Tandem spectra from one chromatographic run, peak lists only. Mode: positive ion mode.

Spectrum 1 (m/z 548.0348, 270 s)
ion 110.0674: 100; ion 120.0775: 96; ion 129.0981: 94; ion 141.0976: 56; ion 169.0955: 44; ion 189.0822: 38; ion 209.0991: 38; ion 213.0809: 41; ion 215.1307: 94; ion 280.1306: 64

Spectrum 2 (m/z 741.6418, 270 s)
ion 129.1001: 69; ion 136.0738: 43; ion 157.0922: 59; ion 185.0885: 63; ion 215.1347: 47; ion 243.1250: 49; ion 298.1662: 100; ion 310.2060: 45; ion 369.2385: 51; ion 397.2349: 72

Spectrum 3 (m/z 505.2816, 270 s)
ion 110.0673: 28; ion 120.0771: 100; ion 129.0986: 58; ion 136.0715: 46; ion 139.0441: 31; ion 155.0773: 45; ion 156.0779: 26; ion 183.1412: 31; ion 201.1149: 54; ion 211.1377: 44

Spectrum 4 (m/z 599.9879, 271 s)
ion 110.0689: 47; ion 120.0774: 74; ion 129.0990: 100; ion 130.0832: 19; ion 171.1112: 35; ion 183.1447: 42; ion 185.0876: 33; ion 185.1608: 28; ion 213.0804: 27; ion 228.1666: 26

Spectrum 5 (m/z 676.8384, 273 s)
ion 110.0699: 88; ion 120.0778: 68; ion 129.0986: 87; ion 173.1239: 63; ion 185.1233: 100; ion 201.1174: 55; ion 217.1315: 48; ion 298.2057: 74; ion 299.2025: 59; ion 430.1873: 50

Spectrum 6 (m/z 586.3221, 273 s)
ion 120.0774: 46; ion 129.1003: 100; ion 157.0911: 26; ion 169.0540: 23; ion 169.1272: 32; ion 185.0867: 33; ion 201.1190: 65; ion 213.0804: 45; ion 226.1489: 28; ion 557.9951: 31

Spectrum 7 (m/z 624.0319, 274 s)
ion 393.9691: 3; ion 413.9761: 2; ion 415.9723: 2; ion 455.9867: 3; ion 475.9926: 4; ion 477.9874: 6; ion 540.0050: 13; ion 558.0143: 4; ion 622.0290: 100; ion 624.0323: 2

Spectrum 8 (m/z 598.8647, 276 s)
ion 110.0712: 41; ion 129.1026: 60; ion 147.1127: 43; ion 185.1632: 100; ion 187.1063: 48; ion 213.0859: 45; ion 213.1592: 52; ion 226.1564: 39; ion 312.1545: 39; ion 357.2475: 62

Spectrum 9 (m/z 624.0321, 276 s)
ion 393.9690: 3; ion 413.9759: 2; ion 455.9854: 2; ion 475.9906: 3; ion 477.9871: 6; ion 540.0051: 11; ion 541.0055: 2; ion 558.0143: 4; ion 622.0287: 100; ion 624.0320: 2

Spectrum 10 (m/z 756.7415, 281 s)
ion 120.0800: 47; ion 129.1014: 100; ion 155.0810: 67; ion 169.0982: 51; ion 171.1138: 55; ion 199.1059: 47; ion 201.1205: 55; ion 213.0852: 44; ion 286.1373: 44; ion 580.2969: 57

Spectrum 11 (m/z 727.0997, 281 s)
ion 102.0571: 39; ion 110.0698: 82; ion 120.0792: 52; ion 129.1019: 100; ion 130.0659: 44; ion 136.0769: 74; ion 143.1160: 45; ion 169.0971: 41; ion 226.1211: 46; ion 228.1333: 42

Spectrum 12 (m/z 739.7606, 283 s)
ion 129.1015: 79; ion 141.1013: 29; ion 159.0799: 28; ion 199.1066: 33; ion 226.1554: 41; ion 229.1024: 33; ion 256.1668: 54; ion 471.2943: 28; ion 568.3438: 100; ion 569.3440: 54

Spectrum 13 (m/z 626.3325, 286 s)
ion 110.0713: 7; ion 129.1015: 18; ion 173.1280: 10; ion 185.0911: 7; ion 187.0708: 8; ion 201.1204: 9; ion 228.0974: 7; ion 541.0046: 10; ion 623.0286: 100; ion 624.0327: 29

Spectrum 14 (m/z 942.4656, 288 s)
ion 110.0702: 78; ion 120.0788: 58; ion 129.1030: 32; ion 136.0752: 34; ion 141.1037: 34; ion 185.0928: 34; ion 282.1852: 37; ion 316.1862: 100; ion 317.1894: 46; ion 942.4609: 33

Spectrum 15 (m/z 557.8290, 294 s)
ion 129.1032: 42; ion 133.0854: 57; ion 136.0743: 36; ion 144.0759: 24; ion 173.1272: 23; ion 177.1122: 60; ion 201.1047: 100; ion 229.1052: 23; ion 250.1205: 30; ion 486.3363: 43

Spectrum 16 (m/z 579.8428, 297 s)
ion 102.0647: 27; ion 129.1008: 58; ion 133.0846: 65; ion 136.0748: 39; ion 144.0765: 41; ion 166.0887: 40; ion 177.1109: 100; ion 188.0978: 32; ion 200.1393: 42; ion 226.1538: 29

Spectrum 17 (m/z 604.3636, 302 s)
ion 102.0669: 26; ion 110.0722: 8; ion 124.0802: 37; ion 129.1024: 17; ion 131.0722: 7; ion 133.0852: 100; ion 134.0902: 12; ion 146.0925: 20; ion 155.0988: 28; ion 177.1116: 45

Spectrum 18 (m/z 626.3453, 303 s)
ion 133.0848: 15; ion 144.0762: 12; ion 166.0898: 7; ion 177.1124: 13; ion 188.1009: 5; ion 221.1388: 6; ion 541.0070: 5; ion 623.0311: 37; ion 624.0326: 12; ion 626.3475: 100

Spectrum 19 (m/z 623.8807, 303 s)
ion 331.9606: 2; ion 393.9775: 2; ion 413.9846: 2; ion 415.9787: 2; ion 455.9950: 2; ion 476.0027: 3; ion 477.9982: 5; ion 540.0157: 11; ion 558.0264: 4; ion 622.0418: 100

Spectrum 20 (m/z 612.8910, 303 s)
ion 129.1047: 26; ion 133.0882: 100; ion 144.0780: 24; ion 155.1028: 12; ion 166.0922: 13; ion 175.0994: 14; ion 177.1144: 45; ion 199.1231: 13; ion 221.1399: 25; ion 265.1633: 12

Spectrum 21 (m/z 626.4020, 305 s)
ion 102.0713: 40; ion 124.0848: 24; ion 129.1062: 13; ion 133.0908: 84; ion 146.0982: 14; ion 155.1032: 28; ion 177.1186: 38; ion 541.0305: 12; ion 623.0536: 100; ion 624.0541: 32

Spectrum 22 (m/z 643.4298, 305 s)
ion 102.0712: 15; ion 124.0846: 11; ion 133.0906: 100; ion 144.0815: 63; ion 155.1039: 24; ion 166.0963: 35; ion 177.1181: 71; ion 188.1090: 18; ion 199.1326: 13; ion 221.1448: 26

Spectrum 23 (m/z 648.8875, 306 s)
ion 129.1055: 5; ion 133.0903: 19; ion 144.0826: 19; ion 166.0963: 16; ion 177.1187: 14; ion 188.1101: 6; ion 213.0944: 4; ion 221.1474: 8; ion 226.1606: 4; ion 648.8876: 100

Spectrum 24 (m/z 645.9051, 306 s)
ion 129.1059: 31; ion 133.0897: 100; ion 136.0793: 14; ion 144.0813: 84; ion 166.0954: 42; ion 177.1179: 68; ion 188.1096: 18; ion 210.1200: 14; ion 213.0944: 16; ion 221.1437: 16

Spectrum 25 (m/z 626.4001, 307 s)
ion 129.1054: 8; ion 133.0910: 17; ion 146.0993: 7; ion 177.1179: 8; ion 183.1548: 8; ion 512.3019: 6; ion 541.0259: 9; ion 542.0301: 6; ion 623.0518: 100; ion 624.0551: 34

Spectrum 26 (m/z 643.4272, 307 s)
ion 120.0847: 35; ion 129.1069: 50; ion 133.0906: 100; ion 144.0802: 36; ion 166.0935: 26; ion 177.1161: 58; ion 188.1102: 33; ion 215.1119: 21; ion 226.1618: 23; ion 227.1078: 21

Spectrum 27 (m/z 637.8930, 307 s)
ion 102.0570: 36; ion 129.1058: 100; ion 133.0919: 52; ion 136.0791: 51; ion 159.0963: 36; ion 166.0948: 42; ion 177.1179: 52; ion 201.1319: 41; ion 213.0965: 41; ion 226.1596: 35

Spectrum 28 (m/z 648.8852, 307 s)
ion 102.0708: 45; ion 120.0846: 12; ion 124.0850: 22; ion 129.1053: 21; ion 133.0902: 100; ion 146.0981: 17; ion 155.1032: 36; ion 177.1172: 61; ion 221.1421: 14; ion 648.8859: 25

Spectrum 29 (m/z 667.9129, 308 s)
ion 102.0698: 11; ion 133.0890: 100; ion 144.0797: 33; ion 155.1037: 13; ion 166.0943: 39; ion 177.1161: 65; ion 188.1073: 17; ion 210.1205: 11; ion 221.1434: 21; ion 622.0450: 21

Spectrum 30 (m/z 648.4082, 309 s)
ion 102.0695: 41; ion 113.0616: 7; ion 115.0780: 10; ion 124.0831: 23; ion 132.0817: 7; ion 133.0890: 100; ion 146.0978: 17; ion 155.1028: 34; ion 177.1163: 65; ion 221.1425: 12

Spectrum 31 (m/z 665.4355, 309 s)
ion 129.1046: 11; ion 133.0894: 100; ion 134.0923: 11; ion 144.0793: 47; ion 166.0945: 32; ion 177.1163: 96; ion 188.1079: 16; ion 210.1217: 12; ion 221.1433: 18; ion 622.0439: 62

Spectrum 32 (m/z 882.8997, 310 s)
ion 129.1035: 49; ion 185.0951: 40; ion 231.0627: 66; ion 273.0749: 44; ion 388.1020: 92; ion 473.1905: 67; ion 501.1873: 82; ion 572.2255: 100; ion 643.2620: 65; ion 811.3189: 42

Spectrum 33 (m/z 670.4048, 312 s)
ion 102.0663: 30; ion 124.0806: 36; ion 129.1020: 23; ion 133.0849: 100; ion 155.0999: 35; ion 159.0923: 18; ion 177.1120: 65; ion 213.0856: 18; ion 622.0283: 37; ion 623.0269: 20

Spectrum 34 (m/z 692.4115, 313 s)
ion 102.0672: 23; ion 124.0801: 28; ion 129.1019: 10; ion 133.0855: 100; ion 146.0922: 17; ion 155.0986: 26; ion 177.1119: 60; ion 199.1247: 12; ion 221.1383: 9; ion 540.0051: 8

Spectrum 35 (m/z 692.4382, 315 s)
ion 102.0712: 23; ion 110.0751: 24; ion 120.0807: 22; ion 124.0848: 44; ion 129.1065: 42; ion 133.0891: 100; ion 155.1031: 35; ion 177.1176: 56; ion 540.0163: 24; ion 602.0383: 41

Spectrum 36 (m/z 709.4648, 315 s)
ion 120.0853: 20; ion 129.1052: 61; ion 133.0903: 100; ion 136.0772: 25; ion 144.0814: 36; ion 166.0932: 50; ion 177.1165: 50; ion 188.1069: 32; ion 213.0972: 22; ion 221.1433: 23

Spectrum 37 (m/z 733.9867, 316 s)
ion 102.0743: 10; ion 131.0797: 10; ion 133.0953: 100; ion 144.0865: 42; ion 155.1084: 14; ion 166.1015: 44; ion 177.1241: 77; ion 188.1155: 19; ion 210.1304: 14; ion 221.1529: 27

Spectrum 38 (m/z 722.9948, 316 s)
ion 102.0752: 13; ion 124.0892: 13; ion 129.1107: 20; ion 133.0951: 100; ion 144.0865: 19; ion 155.1092: 21; ion 166.1004: 22; ion 177.1240: 83; ion 188.1165: 16; ion 221.1531: 32

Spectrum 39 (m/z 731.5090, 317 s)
ion 129.1106: 17; ion 133.0949: 100; ion 144.0867: 51; ion 155.1086: 16; ion 166.1010: 38; ion 177.1246: 76; ion 188.1152: 19; ion 199.1395: 11; ion 210.1313: 14; ion 221.1545: 35

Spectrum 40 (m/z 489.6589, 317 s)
ion 102.0746: 30; ion 124.0888: 27; ion 133.0951: 100; ion 144.0869: 31; ion 166.1021: 19; ion 177.1249: 68; ion 221.1545: 28; ion 233.0841: 18; ion 277.1148: 24; ion 481.2977: 17

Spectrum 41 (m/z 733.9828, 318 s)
ion 102.0736: 21; ion 129.1106: 48; ion 133.0947: 100; ion 144.0854: 52; ion 146.1041: 29; ion 166.1004: 49; ion 177.1240: 71; ion 188.1150: 32; ion 221.1532: 27; ion 260.1223: 20

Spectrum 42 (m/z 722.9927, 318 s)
ion 102.0604: 27; ion 104.0584: 30; ion 110.0787: 30; ion 120.0885: 36; ion 129.1096: 100; ion 133.0954: 58; ion 136.0835: 49; ion 177.1237: 60; ion 233.1803: 33; ion 260.1200: 43

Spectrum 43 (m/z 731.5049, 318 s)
ion 110.0802: 33; ion 120.0882: 42; ion 129.1095: 100; ion 133.0959: 39; ion 136.0848: 48; ion 177.1210: 50; ion 187.1559: 26; ion 197.1404: 39; ion 213.0977: 58; ion 226.1306: 27

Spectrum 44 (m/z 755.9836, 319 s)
ion 120.0869: 24; ion 129.1074: 31; ion 133.0917: 100; ion 144.0830: 88; ion 166.0977: 43; ion 175.1031: 16; ion 177.1197: 81; ion 188.1107: 23; ion 210.1252: 18; ion 221.1481: 35

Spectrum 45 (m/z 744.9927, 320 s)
ion 120.0856: 26; ion 124.0857: 25; ion 129.1070: 29; ion 133.0925: 100; ion 144.0818: 29; ion 155.1048: 24; ion 177.1199: 43; ion 201.1315: 17; ion 221.1479: 19; ion 226.1307: 17

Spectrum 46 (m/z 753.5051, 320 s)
ion 120.0861: 19; ion 129.1089: 23; ion 133.0919: 100; ion 136.0808: 18; ion 144.0827: 45; ion 155.1045: 17; ion 166.0966: 35; ion 177.1197: 66; ion 210.1274: 17; ion 221.1465: 37

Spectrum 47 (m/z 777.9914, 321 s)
ion 129.1071: 97; ion 133.0909: 100; ion 136.0810: 30; ion 144.0820: 53; ion 166.0959: 37; ion 177.1185: 70; ion 187.1511: 47; ion 221.1465: 33; ion 260.1162: 84; ion 373.2027: 35

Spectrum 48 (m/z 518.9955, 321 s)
ion 102.0713: 18; ion 124.0851: 21; ion 133.0906: 100; ion 144.0821: 47; ion 146.0981: 14; ion 155.1047: 14; ion 166.0959: 23; ion 177.1186: 68; ion 188.1098: 23; ion 221.1460: 23

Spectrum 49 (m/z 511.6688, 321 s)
ion 102.0716: 53; ion 124.0854: 51; ion 133.0905: 100; ion 144.0826: 19; ion 146.0988: 20; ion 155.1044: 17; ion 166.0959: 13; ion 177.1179: 90; ion 221.1473: 15; ion 393.2238: 13

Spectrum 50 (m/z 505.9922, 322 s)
ion 102.0714: 30; ion 115.0777: 7; ion 124.0847: 39; ion 133.0905: 100; ion 146.0983: 20; ion 155.1044: 14; ion 168.1143: 6; ion 175.1026: 6; ion 177.1193: 53; ion 265.1768: 7

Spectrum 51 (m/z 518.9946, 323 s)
ion 102.0710: 44; ion 124.0847: 32; ion 133.0906: 100; ion 134.0945: 7; ion 146.0984: 19; ion 155.1049: 25; ion 159.1039: 8; ion 175.1013: 8; ion 177.1181: 38; ion 221.1469: 8

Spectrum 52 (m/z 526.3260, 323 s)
ion 102.0713: 43; ion 124.0846: 32; ion 133.0907: 100; ion 134.0933: 9; ion 144.0807: 20; ion 146.0995: 18; ion 155.1043: 12; ion 177.1184: 41; ion 221.1454: 14; ion 393.2217: 16

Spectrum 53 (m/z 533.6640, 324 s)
ion 102.0695: 23; ion 124.0846: 19; ion 133.0890: 100; ion 144.0803: 45; ion 155.1024: 19; ion 166.0930: 33; ion 174.0755: 18; ion 177.1165: 67; ion 188.1099: 14; ion 221.1442: 18

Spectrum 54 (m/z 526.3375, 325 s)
ion 102.0706: 63; ion 124.0835: 28; ion 133.0890: 100; ion 134.0924: 20; ion 144.0800: 32; ion 146.0974: 26; ion 155.1030: 24; ion 166.0933: 17; ion 177.1171: 77; ion 221.1433: 25

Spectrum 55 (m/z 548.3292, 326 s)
ion 102.0681: 27; ion 133.0865: 100; ion 144.0775: 48; ion 166.0895: 39; ion 177.1121: 80; ion 178.1156: 14; ion 188.1027: 21; ion 196.0887: 14; ion 221.1388: 23; ion 349.1823: 14

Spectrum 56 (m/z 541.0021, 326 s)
ion 102.0677: 46; ion 124.0809: 41; ion 133.0866: 100; ion 144.0780: 20; ion 146.0940: 29; ion 155.0998: 12; ion 166.0879: 15; ion 177.1118: 54; ion 221.1385: 16; ion 393.2089: 10

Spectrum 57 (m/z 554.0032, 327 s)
ion 102.0675: 32; ion 124.0824: 34; ion 133.0871: 100; ion 138.0334: 36; ion 144.0766: 46; ion 147.0379: 31; ion 155.1001: 24; ion 160.0469: 27; ion 166.0885: 31; ion 177.1126: 86

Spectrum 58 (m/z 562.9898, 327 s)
ion 102.0656: 19; ion 124.0771: 23; ion 133.0828: 100; ion 144.0728: 68; ion 146.0900: 17; ion 166.0854: 43; ion 177.1080: 81; ion 188.0988: 19; ion 210.1109: 16; ion 221.1326: 22

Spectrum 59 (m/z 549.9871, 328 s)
ion 102.0653: 43; ion 111.0698: 5; ion 124.0775: 25; ion 131.0665: 6; ion 133.0829: 100; ion 134.0860: 11; ion 146.0900: 17; ion 155.0946: 19; ion 177.1080: 29; ion 221.1350: 5

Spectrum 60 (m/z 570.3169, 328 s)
ion 133.0829: 92; ion 138.0288: 100; ion 144.0731: 80; ion 147.0344: 43; ion 151.0559: 34; ion 160.0429: 68; ion 166.0855: 42; ion 177.1080: 66; ion 182.0534: 45; ion 221.1323: 34

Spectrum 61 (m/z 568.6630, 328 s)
ion 102.0648: 29; ion 133.0826: 100; ion 138.0293: 51; ion 144.0735: 62; ion 147.0342: 36; ion 160.0416: 36; ion 166.0862: 41; ion 177.1078: 91; ion 182.0542: 39; ion 188.0976: 27

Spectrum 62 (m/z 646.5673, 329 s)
ion 110.0696: 59; ion 120.0792: 59; ion 129.1003: 31; ion 136.0748: 100; ion 209.1011: 30; ion 248.1577: 57; ion 266.1225: 28; ion 337.1934: 28; ion 446.2560: 47; ion 622.2874: 31

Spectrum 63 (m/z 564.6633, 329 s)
ion 102.0663: 50; ion 117.0891: 8; ion 124.0788: 41; ion 133.0841: 100; ion 134.0869: 9; ion 146.0923: 18; ion 155.0977: 22; ion 166.0893: 8; ion 177.1102: 43; ion 221.1358: 9

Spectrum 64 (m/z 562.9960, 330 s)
ion 102.0658: 59; ion 111.0722: 12; ion 124.0787: 45; ion 131.0678: 8; ion 133.0842: 100; ion 134.0880: 8; ion 146.0923: 28; ion 155.0968: 23; ion 177.1099: 52; ion 201.1196: 7

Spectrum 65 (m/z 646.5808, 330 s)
ion 110.0722: 62; ion 120.0813: 48; ion 129.1029: 24; ion 136.0763: 100; ion 248.1163: 22; ion 248.1629: 45; ion 266.1275: 42; ion 365.1961: 30; ion 446.2648: 46; ion 622.2975: 27

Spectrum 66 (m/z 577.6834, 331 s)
ion 102.0684: 36; ion 111.0740: 6; ion 124.0812: 32; ion 133.0871: 100; ion 144.0775: 12; ion 146.0949: 19; ion 155.1005: 20; ion 166.0919: 13; ion 177.1132: 54; ion 221.1404: 12

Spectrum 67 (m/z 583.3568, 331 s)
ion 102.0681: 50; ion 124.0826: 37; ion 133.0867: 100; ion 144.0782: 14; ion 146.0941: 24; ion 155.1001: 21; ion 166.0912: 12; ion 177.1136: 69; ion 182.0614: 11; ion 221.1401: 21

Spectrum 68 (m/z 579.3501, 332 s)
ion 102.0670: 41; ion 113.0597: 7; ion 124.0807: 37; ion 133.0853: 100; ion 134.0900: 9; ion 146.0936: 17; ion 155.0980: 11; ion 168.1072: 8; ion 177.1112: 31; ion 221.1364: 11

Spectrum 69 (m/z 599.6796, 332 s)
ion 133.0851: 100; ion 138.0319: 39; ion 144.0763: 35; ion 147.0381: 38; ion 160.0444: 51; ion 166.0891: 40; ion 177.1118: 100; ion 182.0576: 43; ion 204.0713: 27; ion 221.1368: 30

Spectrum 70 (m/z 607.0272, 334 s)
ion 102.0663: 42; ion 124.0810: 15; ion 133.0854: 100; ion 144.0769: 27; ion 146.0927: 27; ion 155.0969: 15; ion 166.0888: 25; ion 177.1120: 46; ion 188.1014: 16; ion 221.1356: 22

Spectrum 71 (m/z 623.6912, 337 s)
ion 133.0819: 2; ion 331.9424: 2; ion 393.9589: 3; ion 455.9738: 3; ion 475.9780: 2; ion 477.9738: 4; ion 539.9899: 11; ion 540.9897: 2; ion 557.9985: 4; ion 622.0112: 100

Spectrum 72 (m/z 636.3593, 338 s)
ion 102.0655: 20; ion 124.0771: 37; ion 133.0806: 100; ion 144.0729: 41; ion 146.0874: 26; ion 155.0942: 28; ion 166.0852: 31; ion 175.0907: 19; ion 177.1078: 33; ion 221.1323: 21

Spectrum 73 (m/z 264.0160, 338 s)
ion 105.0630: 79; ion 133.0585: 46; ion 160.9939: 38; ion 179.0047: 100; ion 192.9827: 18; ion 195.9704: 25; ion 197.0130: 24; ion 202.0191: 29; ion 213.9778: 18; ion 222.9938: 18

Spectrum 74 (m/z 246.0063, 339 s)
ion 80.1096: 9; ion 105.0631: 100; ion 133.0600: 11; ion 160.9955: 20; ion 178.0054: 10; ion 179.0038: 42; ion 195.9721: 27; ion 197.0140: 14; ion 207.0210: 9; ion 213.9819: 15

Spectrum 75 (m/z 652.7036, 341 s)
ion 102.0625: 67; ion 120.0757: 41; ion 124.0751: 65; ion 129.0995: 62; ion 133.0819: 100; ion 146.0866: 29; ion 155.0934: 54; ion 173.1212: 31; ion 177.1041: 70; ion 213.0848: 26

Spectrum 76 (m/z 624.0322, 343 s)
ion 393.9698: 3; ion 413.9748: 2; ion 415.9717: 2; ion 455.9868: 3; ion 475.9932: 3; ion 477.9877: 6; ion 540.0054: 11; ion 558.0156: 4; ion 622.0291: 100; ion 624.0316: 2

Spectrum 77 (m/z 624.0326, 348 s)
ion 331.9526: 2; ion 393.9702: 4; ion 413.9757: 2; ion 455.9876: 3; ion 475.9939: 3; ion 477.9894: 5; ion 540.0053: 12; ion 558.0152: 5; ion 622.0296: 100; ion 624.0326: 3

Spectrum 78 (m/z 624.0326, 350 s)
ion 331.9532: 2; ion 393.9698: 4; ion 413.9751: 2; ion 455.9855: 3; ion 475.9920: 3; ion 477.9887: 5; ion 540.0052: 12; ion 558.0151: 4; ion 622.0294: 100; ion 624.0338: 2

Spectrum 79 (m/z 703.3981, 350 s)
ion 110.0709: 36; ion 120.0814: 30; ion 129.1022: 60; ion 136.0723: 41; ion 173.1283: 100; ion 200.1378: 35; ion 201.1211: 54; ion 245.1861: 33; ion 272.1624: 32; ion 343.1978: 33

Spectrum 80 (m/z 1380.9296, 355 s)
ion 130.0472: 35; ion 147.0751: 91; ion 260.1600: 100; ion 261.1620: 32; ion 272.1598: 34; ion 274.1377: 26; ion 342.1274: 56; ion 371.1967: 26; ion 389.2022: 24; ion 658.3850: 29

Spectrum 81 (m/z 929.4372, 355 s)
ion 102.0543: 50; ion 129.1014: 100; ion 130.1042: 48; ion 147.0756: 71; ion 173.1276: 97; ion 201.1218: 75; ion 272.1586: 93; ion 340.1606: 71; ion 342.1301: 68; ion 396.2259: 47

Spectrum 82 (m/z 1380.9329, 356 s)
ion 130.0491: 40; ion 147.0747: 100; ion 260.1588: 73; ion 274.1406: 30; ion 389.1995: 30; ion 485.2642: 33; ion 658.3837: 39; ion 1045.5994: 29; ion 1051.4930: 37; ion 1051.9893: 30

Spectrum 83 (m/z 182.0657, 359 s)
ion 95.9724: 12; ion 97.9688: 100; ion 100.9317: 15; ion 113.9630: 41; ion 116.9699: 10; ion 118.9421: 17; ion 128.9362: 23; ion 131.9722: 8; ion 136.9527: 9; ion 141.9578: 24

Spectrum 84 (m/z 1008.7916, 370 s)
ion 120.0801: 79; ion 129.1013: 72; ion 130.0505: 39; ion 136.0732: 34; ion 147.0769: 100; ion 199.0705: 27; ion 212.1018: 30; ion 245.1312: 34; ion 260.1581: 60; ion 342.1290: 69

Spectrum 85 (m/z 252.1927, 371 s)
ion 113.9629: 12; ion 115.9586: 100; ion 117.9555: 6; ion 133.9694: 34; ion 134.9719: 7; ion 151.9773: 7; ion 169.9064: 8; ion 170.0274: 7; ion 178.8486: 6; ion 206.9253: 7

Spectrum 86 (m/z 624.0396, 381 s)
ion 393.9744: 2; ion 413.9811: 2; ion 455.9912: 2; ion 475.9970: 3; ion 477.9933: 5; ion 540.0109: 10; ion 541.0143: 2; ion 558.0209: 4; ion 622.0363: 100; ion 624.0395: 2

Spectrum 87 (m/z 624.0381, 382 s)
ion 331.9554: 2; ion 393.9746: 3; ion 455.9907: 3; ion 475.9985: 3; ion 477.9934: 5; ion 540.0110: 12; ion 541.0144: 2; ion 558.0211: 4; ion 622.0360: 100; ion 624.0383: 2

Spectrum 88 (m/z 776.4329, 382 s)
ion 120.0821: 52; ion 129.1024: 67; ion 157.1344: 36; ion 173.1283: 30; ion 185.1284: 100; ion 201.1249: 32; ion 242.1520: 29; ion 272.1275: 30; ion 316.1723: 48; ion 317.1793: 33

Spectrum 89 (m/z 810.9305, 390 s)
ion 110.0720: 65; ion 120.0811: 55; ion 129.1029: 100; ion 130.0658: 33; ion 132.0813: 17; ion 136.0762: 70; ion 159.0918: 57; ion 183.1499: 25; ion 227.1038: 17; ion 267.1099: 22

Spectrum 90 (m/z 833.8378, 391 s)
ion 110.0717: 58; ion 120.0815: 66; ion 129.1030: 100; ion 130.0664: 40; ion 136.0761: 76; ion 159.0921: 38; ion 183.1497: 21; ion 187.1078: 46; ion 215.1029: 19; ion 235.1091: 22

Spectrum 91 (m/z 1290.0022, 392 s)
ion 120.0830: 83; ion 129.1050: 100; ion 136.0780: 44; ion 187.1121: 33; ion 189.1253: 30; ion 215.1062: 32; ion 215.1431: 40; ion 219.1143: 30; ion 233.1681: 43; ion 284.1281: 42

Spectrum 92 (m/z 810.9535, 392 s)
ion 110.0733: 48; ion 120.0820: 52; ion 129.1047: 100; ion 130.0668: 21; ion 136.0774: 79; ion 159.0942: 48; ion 183.1514: 35; ion 186.1255: 19; ion 201.1265: 20; ion 267.1148: 19

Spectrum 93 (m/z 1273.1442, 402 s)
ion 120.0828: 90; ion 129.1041: 100; ion 136.0773: 54; ion 189.1272: 42; ion 191.1221: 34; ion 231.1022: 34; ion 284.1289: 75; ion 464.2939: 48; ion 649.8480: 38; ion 684.8750: 36

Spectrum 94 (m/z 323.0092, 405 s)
ion 121.0236: 4; ion 149.0180: 100; ion 150.0219: 12; ion 160.9634: 4; ion 177.0478: 6; ion 178.9731: 8; ion 204.9505: 11; ion 222.9600: 8; ion 266.9458: 4; ion 279.0208: 6

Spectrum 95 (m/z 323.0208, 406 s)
ion 121.0286: 5; ion 149.0232: 100; ion 150.0262: 10; ion 177.0518: 4; ion 178.9779: 10; ion 204.9581: 7; ion 208.9896: 3; ion 222.9682: 8; ion 223.0042: 3; ion 279.0295: 4

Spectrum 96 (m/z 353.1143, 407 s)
ion 130.0098: 17; ion 139.0159: 11; ion 149.0219: 59; ion 167.9951: 15; ion 177.0023: 25; ion 186.0069: 39; ion 195.0122: 100; ion 204.0176: 51; ion 223.0419: 10; ion 269.0308: 11

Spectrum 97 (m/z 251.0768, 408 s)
ion 113.9662: 8; ion 115.9611: 57; ion 121.0312: 11; ion 133.9705: 20; ion 149.0252: 100; ion 150.0276: 20; ion 158.0041: 9; ion 193.9946: 13; ion 194.9807: 10; ion 238.9695: 10

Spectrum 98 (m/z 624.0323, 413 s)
ion 393.9699: 4; ion 415.9722: 2; ion 455.9859: 3; ion 475.9925: 4; ion 477.9876: 5; ion 540.0054: 11; ion 541.0082: 2; ion 558.0140: 4; ion 622.0295: 100; ion 624.0323: 2

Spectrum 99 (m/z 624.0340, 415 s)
ion 393.9698: 3; ion 413.9752: 2; ion 415.9721: 2; ion 455.9853: 3; ion 475.9936: 4; ion 477.9887: 5; ion 540.0056: 13; ion 558.0156: 4; ion 622.0292: 100; ion 624.0321: 3

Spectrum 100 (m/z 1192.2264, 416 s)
ion 110.0710: 40; ion 120.0816: 52; ion 129.1006: 41; ion 136.0764: 100; ion 169.0995: 26; ion 211.1451: 34; ion 284.1255: 32; ion 585.3007: 30; ion 622.0226: 31; ion 974.8317: 23

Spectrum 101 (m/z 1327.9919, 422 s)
ion 120.0799: 84; ion 129.1010: 100; ion 159.0815: 43; ion 169.0934: 47; ion 244.0908: 57; ion 284.1180: 49; ion 502.2664: 43; ion 514.2161: 49; ion 614.2871: 45; ion 1019.8696: 50

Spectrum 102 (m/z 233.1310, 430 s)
ion 144.9961: 11; ion 150.9367: 14; ion 152.9482: 12; ion 154.9979: 10; ion 160.0728: 14; ion 168.9238: 16; ion 170.9124: 13; ion 188.0685: 100; ion 189.0736: 11; ion 203.0932: 14

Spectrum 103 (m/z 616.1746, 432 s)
ion 119.0476: 4; ion 363.8405: 4; ion 374.0574: 5; ion 543.1400: 4; ion 555.1546: 4; ion 557.1601: 39; ion 558.1670: 14; ion 559.1561: 5; ion 614.1802: 5; ion 616.1741: 100

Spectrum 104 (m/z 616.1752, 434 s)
ion 487.8109: 2; ion 498.1542: 2; ion 539.9856: 2; ion 544.1505: 2; ion 555.1664: 9; ion 557.1620: 41; ion 558.1644: 16; ion 559.1652: 5; ion 614.1794: 7; ion 616.1755: 100

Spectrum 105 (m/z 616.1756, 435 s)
ion 498.1476: 5; ion 499.1479: 1; ion 543.1382: 1; ion 555.1632: 4; ion 556.1651: 1; ion 557.1624: 47; ion 558.1656: 18; ion 559.1689: 2; ion 614.1781: 7; ion 616.1757: 100

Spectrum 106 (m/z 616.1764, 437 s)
ion 498.1504: 2; ion 499.1512: 1; ion 544.1496: 1; ion 555.1641: 3; ion 556.1671: 2; ion 557.1627: 39; ion 558.1658: 14; ion 559.1667: 4; ion 614.1792: 5; ion 616.1760: 100

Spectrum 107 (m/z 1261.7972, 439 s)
ion 120.0802: 55; ion 204.1345: 71; ion 314.1173: 66; ion 326.1697: 100; ion 454.2274: 78; ion 631.3383: 48; ion 794.4038: 91; ion 907.4867: 71; ion 1020.5731: 55; ion 1091.6063: 58

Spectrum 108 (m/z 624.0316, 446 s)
ion 393.9699: 3; ion 415.9716: 2; ion 455.9861: 3; ion 475.9919: 3; ion 477.9885: 5; ion 540.0060: 13; ion 541.0073: 2; ion 558.0162: 4; ion 622.0297: 100; ion 624.0323: 2

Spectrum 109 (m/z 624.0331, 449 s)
ion 393.9687: 3; ion 413.9756: 2; ion 415.9728: 2; ion 455.9875: 4; ion 475.9916: 4; ion 477.9881: 5; ion 540.0052: 12; ion 558.0158: 5; ion 622.0297: 100; ion 624.0313: 2

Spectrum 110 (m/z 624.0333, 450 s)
ion 331.9547: 2; ion 393.9695: 3; ion 415.9729: 2; ion 455.9868: 3; ion 475.9915: 3; ion 477.9884: 5; ion 540.0054: 12; ion 558.0153: 4; ion 622.0289: 100; ion 624.0319: 2

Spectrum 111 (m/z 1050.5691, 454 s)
ion 101.0705: 37; ion 120.0806: 100; ion 129.1013: 61; ion 136.0744: 52; ion 159.0884: 39; ion 183.1494: 45; ion 212.1018: 44; ion 254.1489: 45; ion 285.1579: 43; ion 300.1551: 55

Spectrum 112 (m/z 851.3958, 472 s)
ion 110.0723: 30; ion 120.0805: 100; ion 129.1037: 86; ion 136.0750: 46; ion 157.0978: 28; ion 215.1378: 36; ion 253.0935: 32; ion 274.0921: 31; ion 437.1933: 90; ion 468.2336: 28

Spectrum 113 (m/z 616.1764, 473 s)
ion 336.8091: 7; ion 365.2523: 6; ion 407.1678: 6; ion 498.1515: 7; ion 547.0461: 8; ion 557.1577: 43; ion 558.1600: 12; ion 614.0359: 7; ion 614.1767: 12; ion 616.1730: 100

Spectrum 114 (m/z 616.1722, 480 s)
ion 181.1393: 7; ion 217.9921: 6; ion 359.2405: 7; ion 431.5022: 7; ion 460.2201: 7; ion 540.0097: 8; ion 557.1647: 40; ion 558.1710: 23; ion 614.1932: 8; ion 616.1729: 100

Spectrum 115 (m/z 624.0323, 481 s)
ion 331.9540: 2; ion 393.9696: 3; ion 415.9716: 2; ion 455.9869: 2; ion 475.9921: 3; ion 477.9886: 4; ion 540.0052: 12; ion 558.0148: 5; ion 622.0289: 100; ion 624.0329: 2

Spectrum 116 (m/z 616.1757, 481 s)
ion 129.1044: 22; ion 213.1765: 14; ion 336.8127: 13; ion 339.2170: 19; ion 555.1636: 28; ion 557.1563: 53; ion 558.0095: 15; ion 558.1685: 21; ion 564.6757: 15; ion 616.1752: 100

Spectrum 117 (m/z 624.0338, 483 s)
ion 393.9684: 3; ion 413.9763: 2; ion 415.9711: 2; ion 455.9863: 2; ion 475.9924: 4; ion 477.9884: 6; ion 540.0050: 12; ion 558.0153: 4; ion 622.0292: 100; ion 624.0349: 2

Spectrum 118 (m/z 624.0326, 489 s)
ion 393.9699: 3; ion 413.9748: 2; ion 415.9726: 2; ion 455.9863: 2; ion 475.9912: 4; ion 477.9881: 5; ion 540.0051: 13; ion 558.0153: 4; ion 622.0289: 100; ion 624.0320: 2

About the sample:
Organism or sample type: Homo sapiens
Acquired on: maXis
Material: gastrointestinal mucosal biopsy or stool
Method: aqueous extract, maXis
Study: Human dataset
Keywords: Human, Gastrointestinal tract
